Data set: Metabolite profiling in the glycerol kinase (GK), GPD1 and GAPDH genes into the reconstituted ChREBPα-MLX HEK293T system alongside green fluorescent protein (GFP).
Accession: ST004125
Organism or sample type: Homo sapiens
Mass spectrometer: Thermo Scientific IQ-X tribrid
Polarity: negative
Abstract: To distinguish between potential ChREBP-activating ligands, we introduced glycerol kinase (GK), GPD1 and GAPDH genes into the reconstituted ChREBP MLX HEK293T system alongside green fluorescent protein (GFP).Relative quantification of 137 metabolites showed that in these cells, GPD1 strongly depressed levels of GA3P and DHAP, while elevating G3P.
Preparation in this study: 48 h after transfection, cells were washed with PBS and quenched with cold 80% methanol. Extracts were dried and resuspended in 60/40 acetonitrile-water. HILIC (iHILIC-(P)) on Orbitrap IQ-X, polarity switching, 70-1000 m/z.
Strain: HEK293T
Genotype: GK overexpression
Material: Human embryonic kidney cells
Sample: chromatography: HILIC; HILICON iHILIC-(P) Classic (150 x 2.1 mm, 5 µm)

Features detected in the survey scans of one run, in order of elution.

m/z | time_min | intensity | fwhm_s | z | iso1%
521.822 | 15.05 | 1.6e4 | 9 | - | -
417.343 | 15.05 | 1.5e4 | 6 | - | -
564.797 | 15.05 | 1.3e4 | 11 | - | -
554.811 | 15.05 | 1.2e4 | 12 | - | -
363.859 | 15.07 | 1.4e5 | 8 | 1 | 15
644.743 | 15.07 | 1.2e5 | 8 | 1 | 14
284.898 | 15.07 | 9.9e4 | 11 | - | -
578.772 | 15.07 | 8.6e4 | 8 | - | -
309.893 | 15.07 | 7.8e4 | 11 | - | -
383.856 | 15.07 | 7.2e4 | 8 | 1 | 21
750.707 | 15.07 | 6.6e4 | 8 | - | -
326.909 | 15.07 | 6.0e4 | 11 | - | -
392.880 | 15.07 | 4.7e4 | 11 | - | -
415.857 | 15.07 | 4.6e4 | 11 | - | -
293.898 | 15.07 | 4.5e4 | 9 | - | -
872.645 | 15.07 | 3.8e4 | 8 | - | -
603.770 | 15.07 | 3.6e4 | 8 | - | -
432.873 | 15.07 | 3.4e4 | 11 | - | -
359.870 | 15.07 | 3.0e4 | 9 | - | -
477.810 | 15.07 | 3.0e4 | 6 | - | -
583.774 | 15.07 | 3.0e4 | 8 | - | -
611.757 | 15.07 | 3.0e4 | 6 | - | -
481.829 | 15.07 | 2.9e4 | 9 | - | -
591.761 | 15.07 | 2.9e4 | 6 | - | -
684.736 | 15.07 | 2.9e4 | 8 | - | -
664.739 | 15.07 | 2.6e4 | 6 | - | -
272.900 | 15.07 | 2.2e4 | 11 | - | -
124.002 | 15.07 | 1.7e4 | 25 | - | -
686.735 | 15.07 | 1.5e4 | 6 | - | -
580.770 | 15.07 | 1.5e4 | 8 | - | -
142.996 | 15.07 | 1.5e4 | 19 | - | -
125.981 | 15.07 | 1.4e4 | 22 | - | -
465.834 | 15.07 | 1.2e4 | 9 | - | -
472.808 | 15.10 | 1.6e5 | 9 | - | -
538.779 | 15.10 | 1.4e5 | 8 | - | -
424.828 | 15.10 | 1.2e5 | 8 | 1 | 22
269.901 | 15.10 | 9.7e4 | 13 | - | -
286.916 | 15.10 | 8.9e4 | 11 | - | -
371.846 | 15.10 | 7.9e4 | 8 | 1 | 22
220.944 | 15.10 | 7.5e4 | 13 | - | -
660.717 | 15.10 | 7.2e4 | 8 | 1 | 23
594.746 | 15.10 | 6.2e4 | 8 | - | -
391.840 | 15.10 | 5.3e4 | 8 | - | -
766.681 | 15.10 | 5.0e4 | 8 | - | -
288.895 | 15.10 | 4.8e4 | 13 | - | -
253.906 | 15.10 | 3.8e4 | 11 | - | -
652.730 | 15.10 | 3.5e4 | 6 | - | -
485.797 | 15.10 | 3.0e4 | 6 | - | -
888.619 | 15.10 | 2.8e4 | 6 | - | -
599.748 | 15.10 | 2.6e4 | 6 | - | -
619.744 | 15.10 | 2.6e4 | 6 | - | -
474.806 | 15.10 | 2.5e4 | 9 | - | -
700.710 | 15.10 | 2.4e4 | 6 | - | -
497.803 | 15.10 | 2.2e4 | 9 | - | -
448.846 | 15.10 | 2.2e4 | 9 | - | -
514.818 | 15.10 | 2.1e4 | 11 | - | -
540.778 | 15.10 | 2.0e4 | 8 | - | -
516.797 | 15.10 | 1.9e4 | 9 | - | -
481.808 | 15.10 | 1.3e4 | 6 | - | -
554.753 | 15.13 | 1.2e5 | 8 | - | -
488.782 | 15.13 | 1.2e5 | 8 | - | -
440.802 | 15.13 | 7.0e4 | 8 | - | -
676.691 | 15.13 | 5.6e4 | 8 | - | -
379.833 | 15.13 | 4.6e4 | 6 | - | -
782.655 | 15.13 | 3.9e4 | 8 | - | -
490.780 | 15.13 | 2.7e4 | 8 | - | -
431.831 | 15.13 | 2.7e4 | 8 | - | -
187.934 | 15.13 | 2.6e4 | 13 | - | -
798.630 | 15.13 | 2.6e4 | 6 | - | -
556.752 | 15.13 | 2.4e4 | 8 | - | -
668.704 | 15.13 | 2.3e4 | 5 | - | -
532.771 | 15.13 | 2.3e4 | 8 | - | -
309.872 | 15.13 | 2.3e4 | 11 | - | -
375.844 | 15.13 | 2.1e4 | 9 | - | -
596.744 | 15.13 | 1.8e4 | 8 | - | -
399.830 | 15.13 | 1.7e4 | 6 | - | -
716.683 | 15.13 | 1.6e4 | 6 | - | -
530.792 | 15.13 | 1.6e4 | 8 | - | -
180.932 | 15.13 | 1.6e4 | 13 | - | -
904.593 | 15.13 | 1.5e4 | 6 | - | -
513.777 | 15.13 | 1.4e4 | 8 | - | -
570.784 | 15.13 | 1.2e4 | 8 | - | -
448.789 | 15.15 | 2.1e5 | 10 | 1 | 10
118.958 | 15.15 | 1.2e5 | 8 | - | -
570.727 | 15.15 | 8.5e4 | 8 | - | -
203.929 | 15.15 | 5.3e4 | 13 | - | -
304.869 | 15.15 | 5.2e4 | 11 | - | -
325.867 | 15.15 | 4.7e4 | 11 | - | -
610.720 | 15.15 | 4.7e4 | 8 | - | -
692.665 | 15.15 | 3.7e4 | 8 | - | -
200.942 | 15.15 | 3.6e4 | 13 | - | -
156.952 | 15.15 | 3.4e4 | 13 | - | -
407.813 | 15.15 | 2.8e4 | 10 | - | -
572.726 | 15.15 | 2.4e4 | 8 | - | -
387.820 | 15.15 | 2.0e4 | 6 | - | -
814.603 | 15.15 | 2.0e4 | 6 | - | -
447.805 | 15.15 | 1.8e4 | 10 | - | -
464.821 | 15.15 | 1.7e4 | 10 | - | -
612.718 | 15.15 | 1.5e4 | 6 | - | -
300.872 | 15.15 | 1.4e4 | 10 | - | -
546.766 | 15.15 | 1.4e4 | 8 | - | -
732.658 | 15.15 | 1.3e4 | 6 | - | -
391.818 | 15.15 | 1.2e4 | 8 | - | -
464.763 | 15.18 | 1.8e5 | 8 | 1 | 8
504.756 | 15.18 | 9.3e4 | 8 | - | -
285.875 | 15.18 | 7.9e4 | 11 | - | -
586.701 | 15.18 | 7.5e4 | 8 | - | -
302.890 | 15.18 | 5.8e4 | 13 | - | -
708.639 | 15.18 | 3.6e4 | 6 | - | -
456.776 | 15.18 | 3.5e4 | 8 | 1 | 42
341.841 | 15.18 | 3.5e4 | 11 | - | -
626.694 | 15.18 | 3.4e4 | 8 | - | -
358.856 | 15.18 | 3.0e4 | 13 | - | -
506.754 | 15.18 | 2.9e4 | 8 | - | -
163.937 | 15.18 | 2.9e4 | 16 | - | -
588.700 | 15.18 | 2.9e4 | 8 | - | -
269.880 | 15.18 | 2.5e4 | 10 | - | -
548.745 | 15.18 | 2.2e4 | 8 | - | -
830.577 | 15.18 | 2.0e4 | 6 | - | -
463.779 | 15.18 | 1.9e4 | 8 | - | -
628.692 | 15.18 | 1.6e4 | 6 | - | -
480.794 | 15.18 | 1.5e4 | 8 | - | -
529.751 | 15.18 | 1.4e4 | 6 | - | -
325.846 | 15.18 | 1.4e4 | 10 | - | -
288.875 | 15.18 | 1.3e4 | 10 | - | -
710.638 | 15.18 | 1.3e4 | 6 | - | -
116.954 | 15.18 | 1.3e4 | 10 | - | -
562.740 | 15.18 | 1.2e4 | 6 | - | -
398.791 | 15.21 | 1.8e5 | 10 | 1 | 4
480.737 | 15.21 | 1.3e5 | 10 | 1 | 6
320.843 | 15.21 | 9.8e4 | 13 | - | -
520.730 | 15.21 | 7.5e4 | 8 | - | -
180.952 | 15.21 | 7.4e4 | 16 | - | -
602.675 | 15.21 | 6.2e4 | 8 | - | -
236.918 | 15.21 | 4.0e4 | 11 | - | -
318.864 | 15.21 | 3.7e4 | 13 | - | -
194.908 | 15.21 | 3.4e4 | 13 | - | -
158.970 | 15.21 | 3.1e4 | 16 | - | -
522.728 | 15.21 | 2.9e4 | 8 | - | -
642.668 | 15.21 | 2.8e4 | 8 | - | -
219.903 | 15.21 | 2.6e4 | 11 | - | -
538.701 | 15.21 | 2.5e4 | 10 | - | -
604.674 | 15.21 | 2.5e4 | 8 | - | -
564.719 | 15.21 | 2.3e4 | 10 | - | -
423.787 | 15.21 | 2.2e4 | 10 | - | -
724.613 | 15.21 | 2.2e4 | 8 | - | -
322.841 | 15.21 | 2.2e4 | 13 | - | -
285.854 | 15.21 | 2.0e4 | 11 | - | -
442.781 | 15.21 | 1.6e4 | 8 | - | -
658.641 | 15.21 | 1.4e4 | 8 | - | -
846.551 | 15.21 | 1.4e4 | 6 | - | -
726.612 | 15.21 | 1.3e4 | 6 | - | -
479.753 | 15.21 | 1.2e4 | 8 | - | -
414.765 | 15.23 | 1.1e5 | 11 | - | -
536.703 | 15.23 | 5.0e4 | 10 | - | -
301.849 | 15.23 | 4.3e4 | 13 | - | -
416.763 | 15.23 | 4.0e4 | 11 | - | -
618.649 | 15.23 | 3.9e4 | 10 | - | -
74.968 | 15.23 | 3.3e4 | 6 | - | -
580.693 | 15.23 | 2.4e4 | 10 | - | -
620.648 | 15.23 | 2.2e4 | 8 | - | -
357.815 | 15.23 | 2.1e4 | 11 | - | -
141.955 | 15.23 | 2.0e4 | 15 | - | -
374.830 | 15.23 | 1.9e4 | 11 | - | -
179.910 | 15.23 | 1.7e4 | 13 | - | -
740.587 | 15.23 | 1.5e4 | 8 | - | -
252.892 | 15.23 | 1.4e4 | 11 | - | -
138.946 | 15.23 | 1.3e4 | 10 | - | -
496.711 | 15.26 | 8.4e4 | 10 | - | -
114.980 | 15.26 | 6.9e4 | 15 | - | -
196.926 | 15.26 | 4.5e4 | 13 | - | -
498.709 | 15.26 | 3.5e4 | 10 | - | -
338.815 | 15.26 | 3.0e4 | 11 | - | -
97.965 | 15.26 | 2.9e4 | 15 | - | -
100.964 | 15.26 | 2.8e4 | 15 | - | -
552.677 | 15.26 | 2.6e4 | 10 | - | -
634.623 | 15.26 | 2.4e4 | 8 | - | -
139.975 | 15.26 | 2.4e4 | 15 | - | -
596.667 | 15.26 | 2.2e4 | 10 | - | -
317.822 | 15.26 | 2.0e4 | 11 | - | -
458.755 | 15.26 | 1.9e4 | 13 | - | -
72.971 | 15.26 | 1.7e4 | 10 | - | -
160.953 | 15.26 | 1.7e4 | 10 | - | -
334.838 | 15.26 | 1.6e4 | 11 | - | -
439.760 | 15.26 | 1.5e4 | 10 | - | -
636.621 | 15.26 | 1.4e4 | 8 | - | -
420.799 | 15.26 | 1.4e4 | 10 | - | -
220.892 | 15.26 | 1.3e4 | 8 | - | -
95.986 | 15.29 | 1.6e5 | 15 | - | -
336.817 | 15.29 | 1.2e5 | 11 | - | -
374.773 | 15.29 | 1.1e5 | 11 | - | -
294.825 | 15.29 | 5.9e4 | 11 | - | -
430.739 | 15.29 | 4.7e4 | 10 | - | -
376.771 | 15.29 | 4.0e4 | 11 | - | -
512.685 | 15.29 | 3.3e4 | 10 | - | -
260.905 | 15.29 | 2.8e4 | 16 | - | -
436.773 | 15.29 | 2.2e4 | 11 | - | -
432.737 | 15.29 | 2.0e4 | 10 | - | -
474.729 | 15.29 | 1.9e4 | 10 | - | -
236.866 | 15.29 | 1.8e4 | 8 | - | -
87.957 | 15.29 | 1.7e4 | 13 | - | -
514.683 | 15.29 | 1.7e4 | 10 | - | -
298.861 | 15.29 | 1.5e4 | 15 | - | -
240.857 | 15.29 | 1.5e4 | 11 | - | -
554.675 | 15.29 | 1.3e4 | 10 | - | -
116.963 | 15.31 | 5.6e4 | 13 | - | -
90.936 | 15.31 | 2.0e4 | 20 | - | -
124.040 | 15.34 | 2.3e4 | 13 | - | -
122.036 | 15.37 | 1.4e4 | 18 | - | -
126.905 | 15.40 | 1.2e5 | 167 | - | -
109.041 | 15.40 | 5.4e4 | 16 | - | -
111.020 | 15.40 | 5.3e4 | 167 | - | -
83.025 | 15.40 | 5.0e4 | 15 | - | -
86.025 | 15.40 | 3.4e4 | 169 | - | -
85.004 | 15.40 | 3.3e4 | 79 | - | -
95.025 | 15.40 | 3.2e4 | 169 | - | -
113.036 | 15.40 | 2.7e4 | 169 | - | -
114.020 | 15.40 | 2.5e4 | 167 | - | -
106.041 | 15.40 | 2.5e4 | 15 | - | -
99.020 | 15.40 | 2.4e4 | 169 | - | -
125.035 | 15.40 | 2.4e4 | 169 | - | -
97.041 | 15.40 | 2.3e4 | 167 | - | -
100.004 | 15.40 | 1.7e4 | 47 | - | -
84.009 | 15.40 | 1.6e4 | 169 | - | -
140.046 | 15.40 | 1.5e4 | 169 | - | -
137.035 | 15.40 | 1.5e4 | 170 | - | -
107.025 | 15.40 | 1.2e4 | 13 | - | -
72.993 | 15.40 | 1.2e4 | 13 | - | -
270.812 | 15.42 | 5.1e4 | 164 | - | -
144.975 | 15.45 | 2.0e5 | 8 | - | -
310.877 | 15.45 | 1.4e5 | 7 | - | -
350.870 | 15.45 | 9.7e4 | 7 | - | -
178.934 | 15.45 | 9.7e4 | 7 | - | -
326.851 | 15.45 | 8.8e4 | 10 | - | -
416.841 | 15.45 | 6.9e4 | 10 | - | -
366.843 | 15.45 | 5.9e4 | 7 | - | -
432.815 | 15.45 | 4.5e4 | 10 | - | -
96.988 | 15.45 | 3.7e4 | 8 | - | -
206.911 | 15.45 | 3.5e4 | 7 | - | -
146.046 | 15.45 | 3.2e4 | 19 | - | -
164.978 | 15.45 | 2.9e4 | 10 | - | -
184.968 | 15.45 | 2.9e4 | 7 | - | -
140.978 | 15.45 | 2.6e4 | 7 | - | -
472.808 | 15.45 | 2.5e4 | 10 | - | -
147.963 | 15.45 | 2.2e4 | 10 | - | -
269.901 | 15.45 | 2.0e4 | 10 | - | -
286.916 | 15.45 | 1.8e4 | 10 | - | -
246.903 | 15.45 | 1.7e4 | 10 | - | -
118.951 | 15.45 | 1.6e4 | 8 | - | -
79.957 | 15.45 | 1.5e4 | 10 | - | -
74.962 | 15.45 | 1.3e4 | 13 | - | -
129.017 | 15.45 | 1.2e4 | 7 | - | -
124.007 | 15.48 | 1.8e5 | 11 | - | -
145.062 | 15.48 | 4.2e4 | 16 | - | -
78.959 | 15.48 | 4.0e4 | 157 | - | -
448.789 | 15.48 | 2.4e4 | 26 | - | -
181.071 | 15.48 | 2.3e4 | 157 | - | -
154.062 | 15.48 | 1.3e4 | 60 | - | -
98.025 | 15.50 | 1.9e5 | 148 | 1 | 5
80.965 | 15.50 | 8.7e4 | 162 | - | -
248.973 | 15.50 | 6.5e4 | 160 | - | -
123.902 | 15.50 | 2.3e4 | 151 | - | -
132.868 | 15.50 | 1.3e4 | 155 | - | -
111.009 | 15.50 | 1.3e4 | 165 | - | -
96.009 | 15.53 | 6.4e4 | 79 | - | -
98.967 | 15.53 | 5.6e4 | 21 | - | -
306.076 | 15.53 | 3.4e4 | 157 | - | -
113.024 | 15.56 | 2.2e4 | 164 | - | -
134.047 | 15.59 | 1.8e5 | 83 | - | -
145.098 | 15.59 | 3.0e4 | 157 | - | -
115.004 | 15.59 | 1.7e4 | 13 | - | -
115.076 | 15.59 | 1.3e4 | 162 | - | -
102.019 | 15.61 | 4.7e4 | 47 | - | -
148.040 | 15.61 | 3.1e4 | 169 | - | -
112.985 | 15.64 | 9.4e4 | 21 | - | -
96.977 | 15.75 | 3.6e4 | 23 | - | -
114.902 | 15.75 | 2.2e4 | 162 | - | -
130.087 | 15.77 | 9.3e4 | 162 | - | -
121.041 | 15.80 | 8.3e4 | 164 | - | -
95.980 | 15.85 | 6.3e4 | 31 | - | -
101.024 | 15.88 | 8.3e4 | 49 | - | -
164.071 | 15.88 | 2.2e4 | 160 | - | -
90.028 | 15.93 | 7.0e4 | 10 | - | -
91.030 | 15.96 | 2.8e4 | 165 | - | -
99.009 | 15.99 | 1.4e4 | 167 | - | -
126.031 | 16.02 | 5.2e4 | 47 | - | -
115.004 | 16.10 | 1.7e4 | 50 | - | -
74.025 | 16.18 | 1.6e5 | 162 | - | -
212.075 | 16.18 | 2.6e4 | 160 | - | -
118.051 | 16.26 | 1.3e5 | 70 | - | -
101.024 | 16.26 | 8.5e4 | 23 | - | -
103.040 | 16.26 | 1.2e4 | 159 | - | -
116.072 | 16.29 | 8.2e4 | 160 | - | -
72.970 | 16.29 | 8.0e4 | 105 | - | -
96.977 | 16.34 | 4.1e4 | 81 | - | -
125.024 | 16.34 | 1.7e4 | 160 | - | -
112.999 | 16.34 | 1.3e4 | 162 | - | -
265.148 | 16.37 | 6.8e4 | 154 | - | -
120.972 | 16.37 | 2.8e4 | 155 | - | -
124.040 | 16.39 | 3.8e4 | 157 | - | -
135.045 | 16.39 | 2.6e4 | 165 | - | -
327.181 | 16.39 | 1.3e4 | 151 | - | -
143.108 | 16.39 | 1.2e4 | 162 | - | -
179.056 | 16.42 | 1.5e5 | 159 | - | -
166.957 | 16.42 | 2.9e4 | 10 | - | -
162.960 | 16.42 | 2.5e4 | 10 | - | -
188.939 | 16.42 | 2.4e4 | 6 | - | -
228.931 | 16.42 | 1.9e4 | 11 | - | -
102.056 | 16.50 | 5.3e4 | 159 | - | -
115.059 | 16.50 | 2.1e4 | 160 | - | -
124.007 | 16.50 | 1.8e4 | 11 | - | -
101.061 | 16.64 | 2.3e4 | 164 | - | -
118.051 | 16.69 | 1.3e5 | 88 | - | -
97.029 | 16.69 | 1.5e4 | 162 | - | -
134.047 | 16.74 | 1.7e5 | 11 | - | -
98.967 | 16.74 | 6.7e4 | 76 | - | -
102.020 | 16.80 | 4.9e4 | 49 | - | -
110.025 | 16.80 | 2.5e4 | 164 | - | -
126.031 | 16.83 | 5.3e4 | 37 | - | -
117.019 | 16.83 | 2.6e4 | 162 | - | -
94.030 | 16.83 | 2.3e4 | 165 | - | -
126.056 | 16.83 | 1.4e4 | 162 | - | -
134.047 | 16.88 | 1.7e5 | 62 | - | -
93.034 | 16.91 | 2.9e4 | 162 | - | -
98.967 | 17.01 | 6.6e4 | 6 | - | -
102.020 | 17.04 | 5.0e4 | 13 | - | -
100.040 | 17.04 | 3.2e4 | 164 | - | -
88.004 | 17.04 | 1.5e4 | 165 | - | -
127.051 | 17.10 | 3.0e4 | 164 | - | -
157.062 | 17.12 | 3.4e4 | 154 | - | -
178.843 | 17.15 | 2.4e4 | 155 | - | -
154.960 | 17.15 | 1.2e4 | 146 | - | -
101.024 | 17.18 | 8.6e4 | 57 | - | -
96.977 | 17.18 | 3.9e4 | 37 | - | -
157.123 | 17.18 | 1.6e4 | 162 | - | -
95.980 | 17.20 | 6.6e4 | 88 | - | -
102.020 | 17.20 | 4.9e4 | 28 | - | -
224.165 | 17.20 | 4.2e4 | 159 | - | -
112.985 | 17.26 | 1.0e5 | 139 | - | -
126.031 | 17.26 | 5.5e4 | 31 | - | -
180.840 | 17.26 | 2.3e4 | 155 | - | -
131.035 | 17.26 | 1.8e4 | 160 | - | -
197.097 | 17.26 | 1.3e4 | 157 | - | -
176.843 | 17.29 | 4.0e4 | 155 | - | -
123.045 | 17.31 | 2.4e4 | 162 | - | -
194.906 | 17.37 | 6.0e4 | 118 | - | -
87.045 | 17.37 | 2.2e4 | 164 | - | -
172.970 | 17.37 | 2.1e4 | 151 | - | -
76.970 | 17.39 | 2.1e5 | 10 | - | -
71.014 | 17.39 | 1.8e4 | 157 | - | -
91.022 | 17.45 | 2.9e4 | 155 | - | -
95.980 | 17.48 | 6.5e4 | 37 | - | -
128.035 | 17.50 | 2.1e5 | 155 | - | -
101.024 | 17.50 | 8.3e4 | 15 | - | -
87.009 | 17.50 | 7.5e4 | 160 | 1 | 4
126.031 | 17.50 | 5.9e4 | 15 | - | -
161.045 | 17.50 | 3.5e4 | 159 | - | -
94.984 | 17.50 | 1.6e4 | 34 | - | -
143.035 | 17.50 | 1.6e4 | 160 | - | -
170.997 | 17.53 | 2.1e4 | 152 | - | -
166.054 | 17.56 | 5.0e4 | 154 | - | -
122.025 | 17.56 | 3.1e4 | 164 | - | -
283.264 | 17.56 | 1.9e4 | 160 | - | -
89.027 | 17.58 | 5.5e4 | 42 | - | -
94.983 | 17.58 | 2.7e4 | 21 | - | -
73.029 | 17.61 | 1.7e4 | 162 | - | -
255.233 | 17.64 | 4.1e4 | 160 | - | -
91.040 | 17.64 | 2.8e4 | 157 | - | -
102.020 | 17.66 | 4.8e4 | 15 | - | -
85.029 | 17.66 | 2.3e4 | 164 | - | -
98.025 | 17.69 | 1.4e5 | 11 | - | -
115.040 | 17.69 | 2.7e4 | 160 | - | -
98.967 | 17.72 | 7.0e4 | 58 | - | -
112.040 | 17.72 | 3.3e4 | 164 | - | -
90.971 | 17.72 | 2.8e4 | 152 | - | -
74.994 | 17.72 | 2.0e4 | 154 | - | -
208.934 | 17.75 | 1.5e4 | 89 | - | -
170.082 | 17.75 | 1.2e4 | 149 | - | -
126.031 | 17.77 | 5.3e4 | 11 | - | -
309.170 | 17.77 | 1.4e4 | 151 | - | -
77.969 | 17.80 | 1.3e4 | 155 | - | -
82.030 | 17.83 | 3.9e4 | 165 | - | -
101.024 | 17.85 | 8.6e4 | 11 | - | -
91.028 | 17.85 | 1.7e4 | 152 | - | -
306.171 | 17.85 | 1.4e4 | 155 | - | -
129.039 | 17.85 | 1.3e4 | 154 | - | -
142.051 | 17.88 | 4.4e4 | 160 | - | -
129.056 | 17.88 | 2.5e4 | 155 | - | -
123.056 | 17.88 | 1.5e4 | 165 | - | -
172.958 | 17.91 | 9.7e4 | 133 | - | -
140.996 | 17.91 | 3.3e4 | 154 | - | -
115.004 | 17.91 | 1.8e4 | 91 | - | -
308.186 | 17.91 | 1.5e4 | 154 | 1 | 20
169.098 | 17.93 | 4.9e4 | 152 | - | -
121.029 | 17.99 | 7.5e4 | 164 | - | -
127.015 | 17.99 | 3.9e4 | 160 | - | -
293.175 | 17.99 | 1.3e4 | 152 | - | -
